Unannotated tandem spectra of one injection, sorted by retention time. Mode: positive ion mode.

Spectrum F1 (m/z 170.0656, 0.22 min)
68.9820:84 69.9825:13 70.9797:15 82.0137:14 84.9601:64 86.9925:100 87.9935:15 88.9901:15 95.0594:36 96.9873:23 105.0030:77 110.0088:32 117.0390:13 128.0193:35

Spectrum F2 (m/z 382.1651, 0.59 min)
84.9593:9 138.0222:7 156.0327:10 174.0438:8 184.0281:100 185.0318:5 192.0556:3 202.0385:94 203.0389:6 220.0484:29 255.0986:3 283.0981:15 301.1057:4

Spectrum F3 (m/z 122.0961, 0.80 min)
77.0388:38 78.0425:4 79.0540:48 80.0601:4 81.0346:2 95.0486:7 102.0445:3 103.0539:62 104.0577:13 105.0444:9 105.0695:100 106.0725:12

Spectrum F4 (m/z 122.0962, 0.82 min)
77.0390:39 78.0425:3 79.0542:37 80.0579:4 81.0347:2 95.0490:8 103.0535:86 104.0581:10 105.0443:9 105.0694:100 106.0728:16

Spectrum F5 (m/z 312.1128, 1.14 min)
150.0773:100 151.0803:7 210.9731:56 211.9769:5 228.9837:52 229.9854:4 232.9973:4 246.9523:4 246.9956:60 251.0040:5 263.9675:6 265.0049:79 266.0120:5 283.0149:27

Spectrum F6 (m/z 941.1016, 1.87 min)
320.0789:100 321.0823:15 322.0755:9 644.0081:39 645.0107:4

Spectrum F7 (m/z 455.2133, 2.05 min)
84.0808:5 116.0705:11 122.0574:5 130.0484:5 161.0734:5 173.0909:4 195.0772:85 213.0862:6 217.0680:4 223.0705:100 224.0740:16 244.1314:5 322.1419:6

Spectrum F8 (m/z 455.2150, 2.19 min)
84.0441:2 116.0701:13 129.1027:4 161.0680:2 166.0497:2 195.0759:78 196.0793:8 213.0890:3 223.0715:100 224.0729:19 232.1452:3 294.1465:12 295.1471:5 322.1393:10

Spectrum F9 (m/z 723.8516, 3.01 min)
136.0750:72 169.0981:9 175.1163:10 214.1188:9 235.1444:100 236.1470:18 263.1385:95 264.1415:10 362.2072:10 402.2464:8 476.2532:11 486.2314:32 486.7331:13 723.8445:9

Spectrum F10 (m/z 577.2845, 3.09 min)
70.0636:74 84.0821:44 86.0959:63 120.0806:65 129.1010:100 136.0732:60 183.1490:61 187.1058:73 211.1460:46 212.1046:54 338.1698:43 352.2198:49 481.2290:84 534.2573:53

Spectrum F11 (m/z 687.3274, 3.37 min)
104.0514:16 159.0593:24 189.0710:18 206.1172:27 211.1435:12 231.1691:20 234.1132:22 261.1231:16 267.1159:41 288.1377:11 293.0952:100 294.0995:23 392.1635:28 523.2550:12

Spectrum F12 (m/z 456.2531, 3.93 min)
70.0658:35 110.0690:14 120.0787:22 161.0913:31 166.0606:19 183.1471:14 207.1240:32 209.1411:19 235.1192:100 236.1226:17 243.1678:35 268.1285:19 334.1868:23 423.2005:28

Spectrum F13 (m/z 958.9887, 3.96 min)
101.0716:6 216.0977:9 228.1335:7 229.1169:8 246.1440:13 262.1136:6 295.1406:15 313.1515:19 333.1779:9 375.2052:10 413.2067:10 430.2294:100 431.2331:27 543.3152:7

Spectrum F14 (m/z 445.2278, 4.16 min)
154.1327:8 184.0890:6 185.0968:8 188.1066:25 202.1218:26 216.1026:5 216.1380:100 217.1407:14 233.0874:9 294.1607:4 327.1427:9 342.1633:5 401.2363:37 402.2404:9

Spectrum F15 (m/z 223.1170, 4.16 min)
126.0241:16 127.0319:14 145.0880:10 170.0731:13 173.0827:17 174.0912:100 175.0943:12 185.0970:7 187.0987:8 188.1066:25 202.1218:97 203.1259:11 205.0546:6 220.0778:9

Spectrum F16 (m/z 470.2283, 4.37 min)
86.0960:4 105.0710:7 142.9372:5 153.0642:4 159.1163:5 223.1510:4 241.1313:7 317.1552:5 345.1440:100 346.1490:27 369.2445:10 449.3101:10 450.3187:5 467.3230:4

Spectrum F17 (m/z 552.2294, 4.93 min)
393.2093:17 395.2266:72 396.2312:13 411.2168:16 413.2362:100 414.2372:22 426.3204:13 431.2470:32 432.2529:11 493.1917:72 494.1966:25 511.2056:58 512.2087:20 529.2122:9

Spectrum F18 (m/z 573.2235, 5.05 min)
164.9176:6 166.0860:34 167.0895:5 180.1003:7 283.0599:21 284.0648:7 448.1401:100 448.2396:4 449.1476:43 450.1533:60 451.1578:8 513.3644:4 527.1946:4 529.2199:4

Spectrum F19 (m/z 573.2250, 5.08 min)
164.9204:6 166.0869:27 180.0988:3 273.1587:3 283.0602:26 291.1710:3 430.1284:3 448.1380:100 449.0959:3 449.1415:40 450.1560:12 451.1579:4 529.2117:4 571.2588:4

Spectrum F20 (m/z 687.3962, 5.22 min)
145.0486:6 161.1349:5 163.0582:4 175.1494:4 189.1659:3 203.1812:3 207.1382:4 215.1788:4 229.1965:4 247.1693:4 339.2711:14 357.2784:100 358.2810:29 359.2859:5

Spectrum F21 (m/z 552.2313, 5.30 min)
357.2810:8 395.2262:74 396.2286:16 413.2364:100 414.2391:28 431.2466:36 493.1935:85 494.1962:25 495.1924:9 511.2034:95 512.2096:17 529.2129:69 530.2162:20 547.2250:14

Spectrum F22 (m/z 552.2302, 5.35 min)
395.2258:73 396.2263:16 413.2380:100 414.2406:26 431.2459:31 432.2502:9 493.1919:78 494.1940:23 495.1927:10 511.2061:94 512.2086:23 529.2137:74 530.2163:25 547.2191:13

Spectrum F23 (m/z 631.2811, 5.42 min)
140.0689:25 329.1182:53 330.1241:15 341.1225:10 347.1284:100 348.1315:10 365.1398:40 377.1364:12 452.1890:14 506.1944:21 508.2090:29 593.3387:14 629.3976:10 631.2819:80

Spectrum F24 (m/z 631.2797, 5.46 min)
180.1006:18 329.1187:59 330.1193:9 341.1196:10 347.1282:100 348.1307:17 359.1307:14 365.1390:50 366.1412:15 452.1864:19 506.1969:20 508.2102:30 509.2192:14 631.2808:93

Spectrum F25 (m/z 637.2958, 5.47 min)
180.1019:10 224.0657:43 313.1513:23 335.1344:100 336.1390:23 347.1337:23 348.1358:9 387.1339:24 388.1302:9 492.2083:11 512.2124:12 617.2981:25 635.2778:8 637.2946:43

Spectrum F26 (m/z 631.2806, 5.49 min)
329.1176:82 330.1198:12 347.1270:100 348.1280:22 359.1256:20 365.1383:80 366.1444:14 377.1419:11 452.1831:25 506.1982:16 508.2149:41 509.2189:17 629.4044:11 631.2773:98

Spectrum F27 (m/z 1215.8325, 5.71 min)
805.5267:2 823.5400:100 824.5438:52 825.5461:17 826.5499:3

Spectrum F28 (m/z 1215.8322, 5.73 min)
435.2477:8 819.5127:10 820.5125:14 821.5237:100 822.5293:48 823.4324:2 823.5373:78 824.5435:32 825.5406:13 826.5291:3 827.5318:4

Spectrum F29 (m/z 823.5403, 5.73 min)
429.2348:25 430.2434:25 431.2457:31 435.2490:37 436.2468:19 449.2555:16 465.2544:26 467.2662:17 624.3677:17 624.8752:16 805.5235:24 820.5167:16 821.5248:100 823.5381:92

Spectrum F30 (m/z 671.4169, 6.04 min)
140.0668:14 635.3476:7 671.4082:100

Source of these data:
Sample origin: Acinonyx jubatus
Instrument: maXis
Treatment: original diet (Special Beef)
Health: unhealthy
Material: feces
Method: C18 positive ESI maXis
Project: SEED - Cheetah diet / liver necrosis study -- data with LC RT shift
